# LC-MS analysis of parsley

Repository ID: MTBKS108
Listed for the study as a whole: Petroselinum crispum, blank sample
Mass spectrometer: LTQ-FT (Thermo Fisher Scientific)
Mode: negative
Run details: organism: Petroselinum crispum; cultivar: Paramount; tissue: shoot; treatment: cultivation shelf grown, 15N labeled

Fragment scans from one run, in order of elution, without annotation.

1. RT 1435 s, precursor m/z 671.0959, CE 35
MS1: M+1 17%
|Mass|Rel. Int.|
|:---|:---|
|272.9947|138|
|333.1876|103|
|337.2610|40|
|350.3929|55|
|351.2319|235|
|398.1248|22|
|399.1091|957|
|400.2272|31|
|412.1473|88|
|413.1597|999|

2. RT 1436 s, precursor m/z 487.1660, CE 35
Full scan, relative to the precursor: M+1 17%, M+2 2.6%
|Mass|Rel. Int.|
|:---|:---|
|307.0407|98|
|353.1208|115|
|369.0743|413|
|370.3138|999|
|371.2252|290|
|382.9961|89|
|427.4763|79|
|441.0238|430|
|443.2527|379|
|469.0014|307|

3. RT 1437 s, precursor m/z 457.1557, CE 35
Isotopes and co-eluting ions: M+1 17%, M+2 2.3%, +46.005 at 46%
|Mass|Rel. Int.|
|:---|:---|
|261.2027|40|
|295.1125|39|
|339.3728|45|
|341.2258|999|
|369.2438|35|
|385.3664|138|
|396.3578|19|
|410.9888|127|
|413.0272|54|
|439.4892|35|

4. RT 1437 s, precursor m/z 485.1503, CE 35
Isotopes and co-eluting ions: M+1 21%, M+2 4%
|Mass|Rel. Int.|
|:---|:---|
|303.2811|42|
|305.1523|46|
|341.0251|54|
|369.2675|999|
|391.0378|39|
|431.2934|44|
|438.6825|37|
|439.3312|100|
|441.0488|43|
|442.2288|41|

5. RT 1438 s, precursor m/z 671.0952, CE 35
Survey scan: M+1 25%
|Mass|Rel. Int.|
|:---|:---|
|273.0360|146|
|333.1658|125|
|337.1772|42|
|351.1470|212|
|399.0394|999|
|412.2049|76|
|413.0895|946|
|414.0152|20|
|573.0510|20|
|591.4328|21|

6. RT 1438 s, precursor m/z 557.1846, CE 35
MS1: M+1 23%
|Mass|Rel. Int.|
|:---|:---|
|375.2343|216|
|395.1439|402|
|423.1647|207|
|425.1514|252|
|439.1245|197|
|440.9925|366|
|467.5500|228|
|497.2726|503|
|511.3741|249|
|513.1094|999|

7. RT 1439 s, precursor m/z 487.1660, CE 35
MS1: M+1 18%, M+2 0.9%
|Mass|Rel. Int.|
|:---|:---|
|309.0713|160|
|353.0322|118|
|370.3491|999|
|371.2443|113|
|389.0854|346|
|424.2168|130|
|441.2269|300|
|443.0692|396|
|453.4008|228|
|469.1115|331|

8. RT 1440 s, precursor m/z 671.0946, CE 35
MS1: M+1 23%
|Mass|Rel. Int.|
|:---|:---|
|272.9580|146|
|333.0852|79|
|337.2091|33|
|351.2164|257|
|398.0350|49|
|399.1730|853|
|413.0685|999|
|414.1221|38|
|627.2991|37|
|653.0443|47|

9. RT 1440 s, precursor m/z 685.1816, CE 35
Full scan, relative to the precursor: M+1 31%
|Mass|Rel. Int.|
|:---|:---|
|199.1098|39|
|217.0615|55|
|302.9238|38|
|345.0888|144|
|363.1619|82|
|521.1583|303|
|539.2137|46|
|581.3073|138|
|625.2549|446|
|667.2054|999|

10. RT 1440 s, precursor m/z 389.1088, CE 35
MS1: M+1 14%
|Mass|Rel. Int.|
|:---|:---|
|113.1045|120|
|138.9720|134|
|143.0252|157|
|181.1291|122|
|227.0740|134|
|271.0443|182|
|273.1889|170|
|343.2557|999|
|345.0693|79|
|371.0526|131|

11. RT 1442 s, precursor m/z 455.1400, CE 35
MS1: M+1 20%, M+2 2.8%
|Mass|Rel. Int.|
|:---|:---|
|273.2892|61|
|293.0184|42|
|339.2391|999|
|341.2273|30|
|383.2445|34|
|408.9500|52|
|411.1375|82|
|418.8155|23|
|424.9528|24|
|437.3180|24|

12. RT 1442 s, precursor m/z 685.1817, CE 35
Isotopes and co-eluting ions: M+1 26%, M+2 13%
|Mass|Rel. Int.|
|:---|:---|
|217.0532|45|
|303.1873|65|
|321.1662|74|
|344.9517|96|
|363.0950|75|
|521.2975|164|
|539.3445|44|
|581.3559|114|
|625.2204|364|
|667.2574|999|

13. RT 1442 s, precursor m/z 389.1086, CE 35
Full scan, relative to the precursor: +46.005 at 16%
|Mass|Rel. Int.|
|:---|:---|
|139.0041|338|
|188.8380|75|
|227.1891|78|
|249.1739|112|
|271.0823|184|
|273.0906|245|
|330.7292|97|
|343.1425|999|
|345.1664|112|
|370.9629|169|

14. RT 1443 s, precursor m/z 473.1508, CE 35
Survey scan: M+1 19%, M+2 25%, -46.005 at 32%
|Mass|Rel. Int.|
|:---|:---|
|133.0677|254|
|230.9429|73|
|285.3086|68|
|339.2214|286|
|357.0809|147|
|388.9965|153|
|393.2397|69|
|409.3453|404|
|427.0523|999|
|455.2138|445|

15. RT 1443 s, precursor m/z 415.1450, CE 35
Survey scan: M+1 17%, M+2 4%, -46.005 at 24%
|Mass|Rel. Int.|
|:---|:---|
|301.2783|17|
|327.9401|13|
|370.2346|999|
|372.3757|22|
|397.8426|13|

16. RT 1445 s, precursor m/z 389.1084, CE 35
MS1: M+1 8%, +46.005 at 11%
|Mass|Rel. Int.|
|:---|:---|
|139.0384|651|
|180.9738|140|
|188.9796|185|
|227.0707|296|
|249.0847|335|
|270.9645|255|
|273.1528|360|
|313.1472|132|
|343.1225|999|
|371.0167|225|

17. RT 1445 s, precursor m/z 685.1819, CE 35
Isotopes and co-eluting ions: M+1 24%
|Mass|Rel. Int.|
|:---|:---|
|303.0643|36|
|321.1957|97|
|345.1462|41|
|521.1331|254|
|539.2217|98|
|569.3156|46|
|581.3494|174|
|599.4810|37|
|625.2849|893|
|667.2987|999|

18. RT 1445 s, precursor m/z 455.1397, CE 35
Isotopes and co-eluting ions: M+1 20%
|Mass|Rel. Int.|
|:---|:---|
|287.0324|15|
|303.1004|30|
|339.3416|18|
|341.1144|999|
|350.8661|18|
|385.2295|18|
|411.1498|99|
|412.9652|37|
|415.2464|11|
|439.1033|47|

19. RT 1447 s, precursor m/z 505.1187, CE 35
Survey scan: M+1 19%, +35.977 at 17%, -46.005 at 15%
|Mass|Rel. Int.|
|:---|:---|
|297.3142|29|
|351.2565|33|
|357.2379|28|
|389.0980|999|
|393.1261|52|
|415.2502|91|
|417.2921|45|
|459.0157|35|
|461.2571|45|
|487.3397|40|

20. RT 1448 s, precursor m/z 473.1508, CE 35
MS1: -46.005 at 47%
|Mass|Rel. Int.|
|:---|:---|
|132.9599|109|
|340.1829|115|
|341.2234|120|
|351.2455|129|
|357.1197|135|
|389.1762|331|
|409.2154|160|
|427.1637|999|
|429.0372|148|
|454.9270|128|

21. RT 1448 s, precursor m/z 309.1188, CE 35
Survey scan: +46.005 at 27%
|Mass|Rel. Int.|
|:---|:---|
|100.9159|198|
|112.9547|276|
|119.0331|249|
|147.0201|361|
|161.0429|212|
|178.9291|201|
|249.1244|157|
|257.1122|736|
|275.0603|808|
|291.0444|999|

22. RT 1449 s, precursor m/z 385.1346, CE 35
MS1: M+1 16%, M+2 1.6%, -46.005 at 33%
|Mass|Rel. Int.|
|:---|:---|
|339.1680|999|

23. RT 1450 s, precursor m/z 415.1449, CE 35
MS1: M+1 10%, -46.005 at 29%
|Mass|Rel. Int.|
|:---|:---|
|369.1997|999|

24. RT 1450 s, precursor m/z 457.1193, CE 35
|Mass|Rel. Int.|
|:---|:---|
|174.9322|17|
|339.1831|28|
|341.1899|999|
|369.2280|36|
|387.2478|12|
|397.1719|13|
|411.1665|99|
|413.1239|20|
|414.1181|11|
|439.2540|19|

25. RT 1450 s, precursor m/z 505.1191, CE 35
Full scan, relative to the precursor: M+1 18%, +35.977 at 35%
|Mass|Rel. Int.|
|:---|:---|
|296.9375|26|
|301.2064|31|
|308.8922|49|
|350.9801|28|
|373.1908|70|
|389.1792|999|
|415.2134|55|
|441.0132|27|
|459.0427|145|
|487.1738|34|

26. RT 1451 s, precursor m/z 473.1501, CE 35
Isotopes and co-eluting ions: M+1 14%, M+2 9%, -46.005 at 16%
|Mass|Rel. Int.|
|:---|:---|
|265.0966|50|
|319.0331|131|
|340.2966|165|
|357.0363|213|
|389.2231|268|
|409.2592|267|
|426.5203|55|
|427.2176|999|
|429.1304|85|
|455.1487|80|

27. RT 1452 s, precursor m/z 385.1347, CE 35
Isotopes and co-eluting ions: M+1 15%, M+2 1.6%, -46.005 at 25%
|Mass|Rel. Int.|
|:---|:---|
|339.1675|999|

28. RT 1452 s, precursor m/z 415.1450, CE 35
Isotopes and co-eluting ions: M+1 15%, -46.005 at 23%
|Mass|Rel. Int.|
|:---|:---|
|369.1941|999|

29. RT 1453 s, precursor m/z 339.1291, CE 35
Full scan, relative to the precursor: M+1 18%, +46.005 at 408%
|Mass|Rel. Int.|
|:---|:---|
|100.9882|14|
|113.0381|13|
|124.8407|20|
|158.9778|14|
|161.0616|71|
|207.0680|999|
|233.1471|24|
|293.1999|77|

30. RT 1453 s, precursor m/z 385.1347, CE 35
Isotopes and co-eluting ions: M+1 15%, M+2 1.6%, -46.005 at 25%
|Mass|Rel. Int.|
|:---|:---|
|247.8636|11|
|269.9077|10|
|339.2197|107|
|340.1513|999|
|341.9915|17|

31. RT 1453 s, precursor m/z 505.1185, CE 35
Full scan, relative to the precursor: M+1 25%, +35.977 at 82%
|Mass|Rel. Int.|
|:---|:---|
|309.3277|42|
|362.9643|36|
|389.2200|999|
|413.0224|33|
|415.2273|39|
|417.2137|39|
|421.0116|108|
|441.0862|73|
|459.0905|190|
|461.1995|67|

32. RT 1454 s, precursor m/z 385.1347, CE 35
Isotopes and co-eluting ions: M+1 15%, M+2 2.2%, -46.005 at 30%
|Mass|Rel. Int.|
|:---|:---|
|264.1071|12|
|339.1414|999|

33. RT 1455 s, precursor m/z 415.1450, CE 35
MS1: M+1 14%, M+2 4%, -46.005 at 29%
|Mass|Rel. Int.|
|:---|:---|
|369.1570|999|

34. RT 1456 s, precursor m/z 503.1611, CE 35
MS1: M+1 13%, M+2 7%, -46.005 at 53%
|Mass|Rel. Int.|
|:---|:---|
|281.1492|283|
|341.2971|592|
|369.4309|322|
|380.3418|262|
|397.0905|782|
|399.0135|258|
|443.2654|373|
|456.5525|277|
|457.1717|751|
|485.2252|999|

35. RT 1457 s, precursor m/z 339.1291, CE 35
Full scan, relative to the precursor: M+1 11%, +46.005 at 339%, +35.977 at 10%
|Mass|Rel. Int.|
|:---|:---|
|100.9877|18|
|112.9220|13|
|131.0489|13|
|161.0282|74|
|207.1397|999|
|233.0495|19|
|279.1119|11|
|293.2132|68|

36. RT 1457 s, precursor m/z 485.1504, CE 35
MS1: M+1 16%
|Mass|Rel. Int.|
|:---|:---|
|331.2765|13|
|365.2492|16|
|369.2863|999|
|373.3790|18|
|400.4226|14|
|412.7968|15|
|424.6772|18|
|439.1141|91|
|449.2338|108|
|467.1166|80|

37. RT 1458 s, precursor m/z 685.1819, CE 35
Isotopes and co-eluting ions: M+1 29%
|Mass|Rel. Int.|
|:---|:---|
|304.0578|49|
|321.0521|67|
|362.9505|43|
|521.2381|88|
|522.2623|154|
|582.3301|175|
|625.2994|59|
|626.2394|186|
|667.3297|304|
|668.3331|999|

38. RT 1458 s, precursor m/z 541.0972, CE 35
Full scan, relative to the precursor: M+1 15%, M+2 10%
|Mass|Rel. Int.|
|:---|:---|
|257.0590|156|
|327.2126|173|
|345.2116|316|
|377.1537|374|
|411.2175|303|
|457.1912|317|
|475.2369|999|
|489.1729|185|
|507.1218|591|
|523.2067|991|

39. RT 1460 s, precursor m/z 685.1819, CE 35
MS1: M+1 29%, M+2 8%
|Mass|Rel. Int.|
|:---|:---|
|345.1297|73|
|521.1756|147|
|522.2573|229|
|540.2501|71|
|581.2274|144|
|582.3354|213|
|625.2290|145|
|626.2488|230|
|667.2160|830|
|668.3158|999|

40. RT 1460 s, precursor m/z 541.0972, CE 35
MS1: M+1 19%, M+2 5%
|Mass|Rel. Int.|
|:---|:---|
|257.1091|206|
|345.2338|281|
|377.1095|426|
|387.1610|228|
|411.0976|345|
|457.3065|413|
|475.2061|999|
|489.0728|220|
|507.1693|468|
|523.2161|959|

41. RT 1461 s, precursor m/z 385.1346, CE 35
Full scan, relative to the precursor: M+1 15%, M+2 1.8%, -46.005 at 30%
|Mass|Rel. Int.|
|:---|:---|
|266.0870|15|
|340.1716|999|
|342.1104|17|

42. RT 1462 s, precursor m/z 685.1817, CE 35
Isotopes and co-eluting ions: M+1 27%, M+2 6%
|Mass|Rel. Int.|
|:---|:---|
|303.0411|77|
|521.1987|188|
|522.2952|119|
|539.0574|87|
|581.2134|163|
|582.2735|145|
|625.1937|105|
|626.1740|130|
|667.1995|925|
|668.2901|999|

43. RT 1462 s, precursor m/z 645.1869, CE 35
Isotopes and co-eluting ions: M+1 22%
|Mass|Rel. Int.|
|:---|:---|
|381.1907|32|
|435.2183|38|
|453.2443|112|
|481.2552|27|
|513.2829|420|
|535.1408|35|
|567.2693|267|
|585.3245|999|
|603.3028|96|
|613.2255|26|

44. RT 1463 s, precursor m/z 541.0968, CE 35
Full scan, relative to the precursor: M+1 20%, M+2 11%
|Mass|Rel. Int.|
|:---|:---|
|345.1304|280|
|377.2109|317|
|387.1632|144|
|411.2036|318|
|439.3010|153|
|457.2407|366|
|475.2269|851|
|489.1551|239|
|507.1834|597|
|523.1044|999|

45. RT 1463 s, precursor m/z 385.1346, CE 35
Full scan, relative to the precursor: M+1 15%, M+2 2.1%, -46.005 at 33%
|Mass|Rel. Int.|
|:---|:---|
|339.2611|71|
|340.1767|999|
|341.9177|14|

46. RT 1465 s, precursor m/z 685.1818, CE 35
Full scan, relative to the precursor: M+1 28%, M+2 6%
|Mass|Rel. Int.|
|:---|:---|
|217.0914|17|
|303.0506|49|
|321.0830|51|
|345.0261|43|
|363.1609|38|
|521.2630|209|
|539.2258|79|
|581.3166|168|
|625.2022|144|
|667.1839|999|

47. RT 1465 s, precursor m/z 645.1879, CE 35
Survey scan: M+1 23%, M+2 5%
|Mass|Rel. Int.|
|:---|:---|
|381.2396|30|
|435.2410|25|
|453.2501|94|
|471.2875|21|
|513.2665|359|
|535.2885|19|
|567.3230|244|
|585.2402|999|
|603.3651|79|
|613.3322|17|

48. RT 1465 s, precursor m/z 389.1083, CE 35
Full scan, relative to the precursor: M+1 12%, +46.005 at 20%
|Mass|Rel. Int.|
|:---|:---|
|113.0189|220|
|118.8970|475|
|143.0057|334|
|208.9302|186|
|227.0682|456|
|301.0056|154|
|311.0120|212|
|342.2184|149|
|343.1816|999|
|371.0884|102|

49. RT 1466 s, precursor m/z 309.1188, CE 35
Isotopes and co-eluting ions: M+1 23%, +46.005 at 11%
|Mass|Rel. Int.|
|:---|:---|
|100.9069|132|
|112.9703|104|
|119.0403|111|
|128.9783|303|
|145.0279|117|
|146.9777|999|
|257.1331|466|
|263.0921|442|
|275.1166|388|
|290.9961|618|

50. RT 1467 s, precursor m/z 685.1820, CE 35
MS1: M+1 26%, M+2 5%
|Mass|Rel. Int.|
|:---|:---|
|303.1302|45|
|321.1421|69|
|345.2241|58|
|363.1875|24|
|521.2721|214|
|539.1011|73|
|581.3016|208|
|625.3002|140|
|643.2729|18|
|667.1674|999|

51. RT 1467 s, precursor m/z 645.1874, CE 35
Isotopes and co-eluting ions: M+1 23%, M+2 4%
|Mass|Rel. Int.|
|:---|:---|
|321.1436|23|
|435.2408|22|
|453.2969|151|
|481.2674|29|
|513.2845|418|
|543.3351|22|
|567.1891|263|
|585.2662|999|
|603.2820|78|
|613.2412|39|

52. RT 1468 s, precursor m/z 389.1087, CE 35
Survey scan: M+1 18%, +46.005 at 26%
|Mass|Rel. Int.|
|:---|:---|
|113.0411|212|
|118.9732|196|
|131.0367|114|
|142.9470|145|
|209.0474|175|
|227.0530|330|
|311.0614|113|
|340.8904|110|
|342.9963|999|
|371.0841|150|

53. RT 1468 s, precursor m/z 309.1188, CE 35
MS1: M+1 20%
|Mass|Rel. Int.|
|:---|:---|
|100.9981|128|
|119.0023|134|
|129.0365|234|
|147.0170|999|
|161.0359|86|
|179.1749|52|
|257.1141|252|
|263.1089|298|
|275.1551|269|
|291.1016|225|

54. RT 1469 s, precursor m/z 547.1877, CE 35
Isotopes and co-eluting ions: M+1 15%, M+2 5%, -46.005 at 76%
|Mass|Rel. Int.|
|:---|:---|
|272.9814|87|
|309.2463|82|
|413.1788|195|
|449.1806|178|
|471.5294|204|
|481.1187|145|
|487.2517|146|
|501.2552|999|
|519.8223|109|
|529.3725|84|

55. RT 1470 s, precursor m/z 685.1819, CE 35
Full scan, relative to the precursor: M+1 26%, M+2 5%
|Mass|Rel. Int.|
|:---|:---|
|217.0900|17|
|303.0982|49|
|321.1816|71|
|345.0742|47|
|363.1583|39|
|521.2501|233|
|539.1429|79|
|581.1996|184|
|625.3096|97|
|667.2034|999|

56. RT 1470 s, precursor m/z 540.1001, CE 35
|Mass|Rel. Int.|
|:---|:---|
|344.1531|180|
|376.2313|419|
|386.1322|128|
|410.1910|277|
|438.2666|155|
|456.2618|523|
|474.2234|957|
|488.2296|319|
|506.2082|516|
|522.1614|999|

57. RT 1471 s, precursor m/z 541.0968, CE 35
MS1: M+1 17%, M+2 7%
|Mass|Rel. Int.|
|:---|:---|
|346.1836|184|
|378.1985|224|
|412.1948|244|
|458.2562|376|
|475.2285|203|
|476.2720|771|
|490.2711|237|
|508.1649|649|
|523.1290|165|
|524.2121|999|

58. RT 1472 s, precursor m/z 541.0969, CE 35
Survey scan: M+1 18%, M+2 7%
|Mass|Rel. Int.|
|:---|:---|
|346.1202|178|
|378.1566|245|
|412.1702|299|
|458.2985|360|
|475.1382|267|
|476.1555|937|
|490.2093|287|
|508.1921|665|
|523.3812|220|
|524.2741|999|

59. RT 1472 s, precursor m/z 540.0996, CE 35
|Mass|Rel. Int.|
|:---|:---|
|326.2070|151|
|344.2560|258|
|376.2603|327|
|410.1553|228|
|438.2797|132|
|456.2235|456|
|474.3172|856|
|488.1893|319|
|506.2215|573|
|522.1064|999|

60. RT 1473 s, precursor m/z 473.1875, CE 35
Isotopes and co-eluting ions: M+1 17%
|Mass|Rel. Int.|
|:---|:---|
|133.1135|238|
|203.0268|156|
|227.1169|292|
|265.1377|298|
|339.2123|100|
|341.3030|589|
|359.3726|149|
|389.2875|433|
|427.1086|999|
|453.3260|121|

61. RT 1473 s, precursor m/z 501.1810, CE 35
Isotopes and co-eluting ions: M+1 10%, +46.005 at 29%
|Mass|Rel. Int.|
|:---|:---|
|161.0601|193|
|329.2339|162|
|339.1849|520|
|353.0787|204|
|369.0924|156|
|383.1037|218|
|439.2693|224|
|455.0769|999|
|482.5519|363|
|483.4298|453|

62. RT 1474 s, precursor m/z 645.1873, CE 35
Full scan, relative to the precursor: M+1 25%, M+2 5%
|Mass|Rel. Int.|
|:---|:---|
|381.2036|71|
|453.1542|103|
|454.2512|74|
|513.1835|346|
|514.1848|438|
|567.1685|105|
|568.3626|303|
|585.1971|454|
|586.3457|999|
|604.3407|144|

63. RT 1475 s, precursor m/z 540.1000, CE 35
|Mass|Rel. Int.|
|:---|:---|
|344.1545|226|
|376.1703|273|
|386.1926|133|
|410.2060|181|
|438.1776|125|
|456.3252|360|
|474.2440|872|
|488.0967|238|
|506.1859|536|
|522.2698|999|

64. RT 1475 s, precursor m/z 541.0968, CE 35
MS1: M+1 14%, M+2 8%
|Mass|Rel. Int.|
|:---|:---|
|345.0663|154|
|346.1658|196|
|378.2727|263|
|412.1607|230|
|458.3123|372|
|475.3181|228|
|476.3364|894|
|490.1780|210|
|508.0814|579|
|524.2462|999|

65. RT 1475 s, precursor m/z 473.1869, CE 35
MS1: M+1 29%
|Mass|Rel. Int.|
|:---|:---|
|132.9649|227|
|227.0312|155|
|265.0572|102|
|311.2713|87|
|341.2161|80|
|380.7425|85|
|389.1990|254|
|409.3140|230|
|427.1591|999|
|455.4164|117|

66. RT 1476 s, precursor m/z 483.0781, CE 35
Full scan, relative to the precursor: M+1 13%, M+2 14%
|Mass|Rel. Int.|
|:---|:---|
|199.0867|250|
|352.9789|172|
|361.3187|310|
|373.1947|767|
|405.2001|369|
|416.1803|155|
|417.2807|920|
|438.3227|253|
|439.2038|999|
|465.2045|289|

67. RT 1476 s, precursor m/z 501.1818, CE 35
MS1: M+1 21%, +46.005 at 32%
|Mass|Rel. Int.|
|:---|:---|
|339.1382|999|
|340.7828|214|
|383.1534|169|
|409.3089|172|
|417.1198|179|
|439.0371|200|
|441.1640|430|
|455.4394|474|
|465.5221|578|
|483.2284|729|

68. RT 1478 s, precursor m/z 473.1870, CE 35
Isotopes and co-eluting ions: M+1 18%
|Mass|Rel. Int.|
|:---|:---|
|132.9779|126|
|265.1732|120|
|289.0820|107|
|341.1457|208|
|389.2873|234|
|407.2997|86|
|408.9204|71|
|427.0880|999|
|439.4232|90|
|455.2533|196|

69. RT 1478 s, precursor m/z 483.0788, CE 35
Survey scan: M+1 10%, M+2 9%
|Mass|Rel. Int.|
|:---|:---|
|287.1688|124|
|353.1324|113|
|361.1692|228|
|373.3050|762|
|405.2276|295|
|416.3550|123|
|417.2575|676|
|437.9927|118|
|439.1376|999|
|465.2158|184|

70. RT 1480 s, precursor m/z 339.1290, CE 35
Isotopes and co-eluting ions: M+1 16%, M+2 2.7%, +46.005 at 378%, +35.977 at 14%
|Mass|Rel. Int.|
|:---|:---|
|100.9072|11|
|112.9992|12|
|161.0693|85|
|207.0583|999|
|233.0845|15|
|293.1339|26|
|321.2322|11|

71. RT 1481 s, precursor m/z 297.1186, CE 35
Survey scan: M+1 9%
|Mass|Rel. Int.|
|:---|:---|
|251.1710|999|

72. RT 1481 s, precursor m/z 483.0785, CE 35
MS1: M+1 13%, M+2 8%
|Mass|Rel. Int.|
|:---|:---|
|199.0437|142|
|287.0344|165|
|361.2587|212|
|373.1759|657|
|405.1899|210|
|416.4135|118|
|417.2005|693|
|438.2873|163|
|439.1746|999|
|465.1391|133|

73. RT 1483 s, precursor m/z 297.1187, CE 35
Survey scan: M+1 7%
|Mass|Rel. Int.|
|:---|:---|
|251.0969|999|

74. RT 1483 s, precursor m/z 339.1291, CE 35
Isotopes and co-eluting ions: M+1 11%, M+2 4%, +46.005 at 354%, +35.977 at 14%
|Mass|Rel. Int.|
|:---|:---|
|101.0085|20|
|113.0481|17|
|124.9919|11|
|160.9758|66|
|207.0484|999|
|233.1446|14|
|293.1977|26|

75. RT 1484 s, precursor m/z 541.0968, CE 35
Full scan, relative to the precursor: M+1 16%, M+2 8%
|Mass|Rel. Int.|
|:---|:---|
|257.1535|131|
|345.1746|219|
|377.1189|287|
|387.2517|170|
|411.2200|278|
|457.3152|335|
|475.2396|797|
|489.0705|195|
|507.2842|416|
|523.0576|999|

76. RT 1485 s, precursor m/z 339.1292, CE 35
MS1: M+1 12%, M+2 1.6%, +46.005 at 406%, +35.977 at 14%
|Mass|Rel. Int.|
|:---|:---|
|100.9386|17|
|112.9740|22|
|158.8966|10|
|161.0421|81|
|207.0795|999|
|233.1502|15|
|293.1393|16|

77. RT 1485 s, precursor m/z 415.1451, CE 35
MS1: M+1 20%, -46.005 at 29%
|Mass|Rel. Int.|
|:---|:---|
|299.2870|55|
|310.8758|42|
|330.7321|45|
|333.0668|30|
|339.2250|460|
|340.2744|41|
|353.3021|31|
|354.9826|52|
|369.1926|999|
|385.3210|49|

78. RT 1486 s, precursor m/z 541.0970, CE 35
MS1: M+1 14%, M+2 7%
|Mass|Rel. Int.|
|:---|:---|
|345.2123|405|
|377.1133|442|
|387.3053|227|
|411.1191|352|
|457.1942|486|
|475.2589|999|
|489.1630|286|
|507.0579|618|
|522.6716|282|
|523.2891|851|

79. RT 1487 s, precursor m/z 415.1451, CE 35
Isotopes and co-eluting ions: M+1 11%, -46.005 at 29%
|Mass|Rel. Int.|
|:---|:---|
|156.9576|157|
|192.8264|168|
|263.1134|130|
|265.0581|134|
|274.8436|136|
|323.2753|233|
|329.3264|179|
|337.0806|135|
|339.1652|999|
|397.3454|314|

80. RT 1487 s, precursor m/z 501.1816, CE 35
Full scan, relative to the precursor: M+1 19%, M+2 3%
|Mass|Rel. Int.|
|:---|:---|
|161.0647|542|
|215.2221|136|
|339.2062|296|
|369.1837|317|
|384.9981|106|
|411.3360|62|
|455.0962|999|
|459.1381|100|
|482.3901|70|
|483.5427|290|

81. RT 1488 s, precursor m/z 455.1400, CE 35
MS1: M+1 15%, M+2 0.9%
|Mass|Rel. Int.|
|:---|:---|
|339.1439|999|
|409.2787|56|

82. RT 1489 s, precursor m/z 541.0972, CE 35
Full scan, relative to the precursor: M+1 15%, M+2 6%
|Mass|Rel. Int.|
|:---|:---|
|257.1597|135|
|345.1241|229|
|377.1595|289|
|387.2825|132|
|411.2159|249|
|457.3293|252|
|475.2154|999|
|489.1992|206|
|507.1861|564|
|523.1295|895|

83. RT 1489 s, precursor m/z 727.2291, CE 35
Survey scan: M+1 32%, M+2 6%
|Mass|Rel. Int.|
|:---|:---|
|224.9478|35|
|266.9398|13|
|387.0597|999|

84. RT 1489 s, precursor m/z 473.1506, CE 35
|Mass|Rel. Int.|
|:---|:---|
|132.9716|999|
|265.1440|64|
|339.3549|503|
|359.3107|59|
|389.4550|215|
|405.3290|80|
|427.1856|949|
|437.3907|100|
|453.1411|213|
|455.2613|612|

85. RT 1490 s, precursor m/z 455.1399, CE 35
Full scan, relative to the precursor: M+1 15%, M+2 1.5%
|Mass|Rel. Int.|
|:---|:---|
|339.2176|999|
|363.3229|16|
|409.1549|34|

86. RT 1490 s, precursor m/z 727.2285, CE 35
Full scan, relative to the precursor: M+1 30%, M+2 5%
|Mass|Rel. Int.|
|:---|:---|
|225.0610|27|
|267.0795|14|
|387.1085|999|

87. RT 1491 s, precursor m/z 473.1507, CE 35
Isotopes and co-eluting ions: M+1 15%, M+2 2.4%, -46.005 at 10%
|Mass|Rel. Int.|
|:---|:---|
|132.9131|889|
|238.0074|393|
|339.1391|163|
|340.2332|170|
|343.0257|92|
|381.0956|248|
|427.2121|897|
|443.2217|115|
|455.2405|999|
|455.9251|184|

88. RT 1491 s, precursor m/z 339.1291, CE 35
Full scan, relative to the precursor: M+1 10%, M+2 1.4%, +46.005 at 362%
|Mass|Rel. Int.|
|:---|:---|
|100.9777|20|
|112.9826|11|
|159.0749|12|
|161.0844|63|
|162.1149|23|
|207.0591|999|
|208.1292|571|
|233.1274|12|
|234.0811|12|
|293.0726|12|

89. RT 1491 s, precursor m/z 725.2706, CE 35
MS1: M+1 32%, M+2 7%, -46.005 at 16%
|Mass|Rel. Int.|
|:---|:---|
|369.0528|35|
|385.2516|14|
|413.0336|17|
|457.1927|28|
|504.5219|23|
|517.1597|51|
|594.4175|34|
|602.9628|16|
|705.4736|999|
|706.9340|130|

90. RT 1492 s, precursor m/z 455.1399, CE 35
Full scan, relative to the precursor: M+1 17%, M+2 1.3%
|Mass|Rel. Int.|
|:---|:---|
|339.2707|999|
|409.2430|16|

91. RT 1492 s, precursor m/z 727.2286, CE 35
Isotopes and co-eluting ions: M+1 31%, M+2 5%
|Mass|Rel. Int.|
|:---|:---|
|224.9731|21|
|267.0276|15|
|387.0810|999|

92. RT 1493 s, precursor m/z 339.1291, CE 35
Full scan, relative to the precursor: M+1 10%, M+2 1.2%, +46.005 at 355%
|Mass|Rel. Int.|
|:---|:---|
|100.9694|24|
|112.9778|15|
|125.0641|13|
|160.9471|74|
|161.9753|21|
|207.0719|999|
|208.0552|276|
|233.0335|19|
|293.0810|18|

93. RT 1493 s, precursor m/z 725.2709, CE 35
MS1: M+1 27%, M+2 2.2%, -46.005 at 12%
|Mass|Rel. Int.|
|:---|:---|
|383.0857|284|
|386.0798|99|
|517.0173|60|
|525.4756|63|
|593.3957|138|
|689.7210|66|
|704.6957|916|
|705.4628|999|
|706.7549|192|
|707.3637|77|

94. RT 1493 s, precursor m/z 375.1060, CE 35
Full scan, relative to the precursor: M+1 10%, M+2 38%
|Mass|Rel. Int.|
|:---|:---|
|179.4381|86|
|339.2459|999|
|345.4159|140|

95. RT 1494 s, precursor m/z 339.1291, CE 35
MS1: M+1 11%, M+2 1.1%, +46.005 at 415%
|Mass|Rel. Int.|
|:---|:---|
|100.9024|13|
|113.0469|20|
|125.0673|12|
|161.0165|67|
|161.9773|20|
|207.0946|999|
|208.0526|368|
|233.0945|15|
|293.0928|16|

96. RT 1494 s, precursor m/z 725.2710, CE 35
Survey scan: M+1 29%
|Mass|Rel. Int.|
|:---|:---|
|339.2855|56|
|387.2014|48|
|479.4060|122|
|593.2903|63|
|609.0844|63|
|681.3901|85|
|704.3663|124|
|705.4033|999|
|706.4732|80|
|707.3406|52|

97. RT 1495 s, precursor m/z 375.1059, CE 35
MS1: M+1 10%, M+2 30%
|Mass|Rel. Int.|
|:---|:---|
|339.1841|999|
|346.9059|10|

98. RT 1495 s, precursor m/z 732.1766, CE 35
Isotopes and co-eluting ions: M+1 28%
|Mass|Rel. Int.|
|:---|:---|
|392.0717|47|
|393.1348|18|
|452.2088|21|
|466.2270|42|
|468.1583|50|
|494.2656|24|
|524.1678|73|
|600.2155|999|
|601.2800|25|
|642.2299|29|

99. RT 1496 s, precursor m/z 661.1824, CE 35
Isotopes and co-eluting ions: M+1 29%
|Mass|Rel. Int.|
|:---|:---|
|453.2363|64|
|471.2119|709|
|495.2751|66|
|513.2868|213|
|567.2997|134|
|585.2438|409|
|601.3948|116|
|619.2761|128|
|629.2429|999|
|643.3448|284|

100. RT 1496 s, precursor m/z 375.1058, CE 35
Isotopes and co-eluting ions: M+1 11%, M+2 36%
|Mass|Rel. Int.|
|:---|:---|
|194.9808|18|
|305.0253|10|
|339.2299|999|
|357.2334|10|

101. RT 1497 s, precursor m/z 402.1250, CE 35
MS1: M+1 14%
|Mass|Rel. Int.|
|:---|:---|
|286.2087|321|
|319.0993|243|
|337.2798|999|
|384.1740|258|

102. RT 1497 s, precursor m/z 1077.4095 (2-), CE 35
|Mass|Rel. Int.|
|:---|:---|
|737.1208|999|

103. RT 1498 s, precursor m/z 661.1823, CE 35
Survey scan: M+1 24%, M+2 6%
|Mass|Rel. Int.|
|:---|:---|
|453.2314|54|
|471.2361|719|
|495.2415|67|
|513.3187|191|
|567.3178|118|
|585.3589|375|
|601.2874|108|
|619.2916|125|
|629.2322|999|
|643.2198|283|

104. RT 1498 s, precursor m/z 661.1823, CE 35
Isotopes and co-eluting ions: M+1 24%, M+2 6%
|Mass|Rel. Int.|
|:---|:---|
|471.2107|705|
|472.2565|214|
|513.3166|197|
|585.2590|367|
|586.3841|171|
|619.2320|115|
|629.2372|999|
|630.2595|518|
|643.2419|292|
|644.3254|124|

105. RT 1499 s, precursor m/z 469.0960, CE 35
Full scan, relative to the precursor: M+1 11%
|Mass|Rel. Int.|
|:---|:---|
|320.1138|48|
|339.2804|369|
|385.1147|999|
|389.2360|114|
|422.3055|132|
|423.0460|573|
|425.1307|69|
|441.2058|97|
|450.4168|54|
|451.2346|234|

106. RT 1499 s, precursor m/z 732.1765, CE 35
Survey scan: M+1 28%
|Mass|Rel. Int.|
|:---|:---|
|334.1414|21|
|362.1088|24|
|392.0954|41|
|466.2428|33|
|468.1797|67|
|494.2230|31|
|524.2184|69|
|600.2280|999|
|601.2840|27|
|642.3190|38|

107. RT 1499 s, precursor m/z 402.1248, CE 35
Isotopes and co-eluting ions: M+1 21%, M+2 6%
|Mass|Rel. Int.|
|:---|:---|
|239.9471|200|
|287.0552|317|
|314.1444|999|
|382.3660|272|
|383.8632|157|

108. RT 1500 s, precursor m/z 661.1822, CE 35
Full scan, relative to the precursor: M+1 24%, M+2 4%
|Mass|Rel. Int.|
|:---|:---|
|453.2501|90|
|471.2899|633|
|495.3247|47|
|513.1705|157|
|567.2397|156|
|585.3135|366|
|601.3734|120|
|619.3849|147|
|629.2204|999|
|643.2658|222|

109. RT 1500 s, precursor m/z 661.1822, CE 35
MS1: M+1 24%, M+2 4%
|Mass|Rel. Int.|
|:---|:---|
|471.2570|621|
|472.2154|266|
|513.2378|184|
|567.2096|114|
|585.2951|418|
|586.3634|222|
|629.2421|999|
|630.2542|498|
|643.2919|207|
|644.3682|112|

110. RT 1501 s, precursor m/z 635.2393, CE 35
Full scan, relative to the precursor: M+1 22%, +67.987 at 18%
|Mass|Rel. Int.|
|:---|:---|
|295.1835|999|
|395.7267|32|
|419.0635|12|
|457.1206|10|
|459.2578|13|
|487.0475|15|
|545.0281|45|
|555.3453|54|
|591.2755|95|
|616.9557|69|

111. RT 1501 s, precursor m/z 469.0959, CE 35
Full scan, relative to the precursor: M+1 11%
|Mass|Rel. Int.|
|:---|:---|
|339.2454|503|
|353.1205|57|
|355.1130|57|
|385.1086|560|
|397.6603|30|
|421.2691|47|
|423.0087|999|
|425.2400|29|
|427.3761|51|
|451.2113|78|

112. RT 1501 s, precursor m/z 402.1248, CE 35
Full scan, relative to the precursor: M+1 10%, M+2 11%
|Mass|Rel. Int.|
|:---|:---|
|246.9312|365|
|303.9716|485|
|340.2800|280|
|344.1997|234|
|373.0649|999|

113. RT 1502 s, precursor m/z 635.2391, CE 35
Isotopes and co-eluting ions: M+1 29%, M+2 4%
|Mass|Rel. Int.|
|:---|:---|
|293.1536|19|
|295.1903|999|
|459.3976|33|
|467.3793|15|
|517.2798|26|
|543.9299|25|
|589.1189|42|
|591.2594|51|
|598.7800|33|
|617.1994|31|

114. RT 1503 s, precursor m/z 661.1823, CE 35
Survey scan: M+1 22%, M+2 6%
|Mass|Rel. Int.|
|:---|:---|
|471.2281|696|
|472.3118|208|
|513.2288|174|
|585.2449|370|
|586.2739|164|
|619.3109|103|
|629.2841|999|
|630.3096|419|
|643.2585|273|
|644.2645|119|

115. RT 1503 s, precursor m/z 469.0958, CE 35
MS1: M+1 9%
|Mass|Rel. Int.|
|:---|:---|
|337.3781|73|
|339.2545|231|
|353.2449|71|
|355.2154|51|
|385.0457|657|
|387.0974|45|
|394.8949|54|
|422.9753|999|
|425.1935|150|
|451.1919|48|

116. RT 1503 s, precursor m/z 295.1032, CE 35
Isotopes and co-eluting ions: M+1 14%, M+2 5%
|Mass|Rel. Int.|
|:---|:---|
|88.8675|563|
|100.9244|558|
|112.9236|843|
|118.9647|999|
|130.9633|365|
|133.0120|316|
|142.9278|660|
|161.0260|271|
|179.0276|390|
|249.0112|890|

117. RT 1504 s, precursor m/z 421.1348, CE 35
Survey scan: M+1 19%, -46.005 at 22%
|Mass|Rel. Int.|
|:---|:---|
|287.1800|78|
|292.8573|16|
|305.1894|12|
|333.2856|17|
|357.0841|19|
|375.0397|999|
|377.3486|81|
|383.2294|20|
|391.1502|15|
|403.2502|126|

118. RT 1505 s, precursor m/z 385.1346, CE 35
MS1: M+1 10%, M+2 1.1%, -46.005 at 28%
|Mass|Rel. Int.|
|:---|:---|
|339.1955|999|
